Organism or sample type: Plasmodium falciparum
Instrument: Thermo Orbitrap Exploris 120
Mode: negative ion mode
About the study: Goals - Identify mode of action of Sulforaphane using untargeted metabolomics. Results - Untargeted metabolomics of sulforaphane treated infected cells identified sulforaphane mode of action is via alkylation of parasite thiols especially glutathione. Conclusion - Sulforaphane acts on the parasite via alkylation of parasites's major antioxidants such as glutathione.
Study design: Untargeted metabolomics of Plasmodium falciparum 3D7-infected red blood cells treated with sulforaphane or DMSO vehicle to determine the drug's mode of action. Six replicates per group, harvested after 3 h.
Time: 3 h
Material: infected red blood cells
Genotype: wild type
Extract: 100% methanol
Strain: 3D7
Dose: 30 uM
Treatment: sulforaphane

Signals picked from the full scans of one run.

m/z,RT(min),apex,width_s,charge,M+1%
392.160,10.73,5.1e5,12,1,15
285.045,10.73,2.6e5,15,-,-
221.052,10.73,1.4e5,13,-,-
237.029,10.73,9.8e4,12,-,-
96.977,10.73,8.6e4,36,-,-
401.098,10.73,8.0e4,12,-,-
420.188,10.73,6.9e4,15,-,-
385.132,10.74,3.0e5,10,1,21
279.049,10.74,3.0e5,10,-,-
257.078,10.74,1.7e5,11,-,-
329.124,10.74,1.6e5,28,-,-
475.275,10.74,1.1e5,14,-,-
310.114,10.74,8.4e4,8,-,-
284.049,10.74,7.1e4,21,-,-
384.119,10.76,6.2e5,15,-,-
244.067,10.76,6.1e5,15,-,-
386.119,10.76,3.4e5,15,1,25
363.151,10.76,3.4e5,10,1,14
181.077,10.76,2.7e5,12,-,-
306.062,10.76,1.5e5,19,-,-
166.023,10.76,1.5e5,33,-,-
419.204,10.76,1.3e5,16,-,-
245.089,10.76,1.1e5,11,-,-
501.310,10.76,1.0e5,15,-,-
346.114,10.76,9.5e4,16,-,-
293.196,10.76,9.1e4,16,-,-
701.392,10.76,7.6e4,12,-,-
532.119,10.76,7.1e4,9,-,-
796.242,10.76,6.4e4,8,-,-
218.067,10.77,3.1e5,11,-,-
563.179,10.77,1.6e5,9,-,-
306.219,10.77,1.3e5,20,-,-
362.121,10.77,1.2e5,12,-,-
209.067,10.77,1.2e5,13,-,-
95.976,10.77,1.1e5,16,-,-
393.080,10.77,9.9e4,10,-,-
127.897,10.77,8.3e4,14,-,-
423.090,10.77,7.8e4,9,-,-
332.110,10.77,6.8e4,8,-,-
219.045,10.79,6.1e5,14,-,-
121.029,10.79,3.7e5,84,-,-
377.130,10.79,2.3e5,12,-,-
181.067,10.79,2.0e5,8,-,-
195.045,10.79,1.3e5,15,-,-
371.122,10.79,1.2e5,9,-,-
195.046,10.79,1.2e5,14,-,-
350.040,10.79,1.2e5,16,-,-
278.055,10.79,1.1e5,11,-,-
362.103,10.79,8.8e4,13,-,-
171.078,10.79,8.1e4,15,-,-
309.109,10.79,8.0e4,13,-,-
468.158,10.79,7.2e4,12,-,-
241.012,10.79,7.1e4,11,-,-
532.107,10.79,6.3e4,6,-,-
302.099,10.80,5.5e5,11,1,12
510.138,10.80,3.9e5,12,1,19
181.066,10.80,2.0e5,14,-,-
103.999,10.80,1.9e5,71,-,-
539.146,10.80,1.8e5,14,-,-
265.148,10.80,1.6e5,18,-,-
139.007,10.80,1.6e5,16,-,-
207.068,10.80,1.5e5,15,-,-
344.032,10.80,1.4e5,15,-,-
371.124,10.80,1.3e5,5,-,-
218.052,10.80,1.2e5,14,-,-
289.068,10.80,1.1e5,13,-,-
405.107,10.80,1.0e5,9,-,-
387.096,10.80,9.3e4,8,-,-
447.227,10.80,8.0e4,15,-,-
107.934,10.80,8.0e4,45,-,-
330.055,10.80,6.4e4,11,-,-
305.216,10.82,6.9e5,19,-,-
278.188,10.82,3.9e5,17,-,-
170.997,10.82,3.8e5,23,-,-
163.061,10.82,3.5e5,18,-,-
354.109,10.82,2.3e5,13,-,-
347.119,10.82,1.2e5,15,-,-
277.060,10.82,9.7e4,14,-,-
578.121,10.82,9.4e4,12,-,-
561.202,10.82,9.4e4,11,-,-
419.086,10.82,8.2e4,12,-,-
759.417,10.82,8.1e4,9,-,-
198.077,10.82,8.1e4,13,-,-
846.231,10.82,7.5e4,11,-,-
526.102,10.82,7.1e4,11,-,-
496.141,10.82,7.0e4,10,-,-
410.124,10.82,6.3e4,12,-,-
433.150,10.82,6.3e4,14,-,-
93.020,10.82,6.2e4,8,-,-
280.997,10.83,5.5e5,15,-,-
517.164,10.83,3.6e5,14,1,19
510.125,10.83,2.2e5,10,-,-
259.057,10.83,2.0e5,11,-,-
279.180,10.83,1.3e5,17,-,-
306.095,10.83,1.2e5,5,-,-
245.043,10.83,1.1e5,10,-,-
389.270,10.83,1.0e5,24,-,-
666.072,10.83,8.7e4,4,-,-
233.067,10.83,8.3e4,28,-,-
651.117,10.83,8.2e4,8,-,-
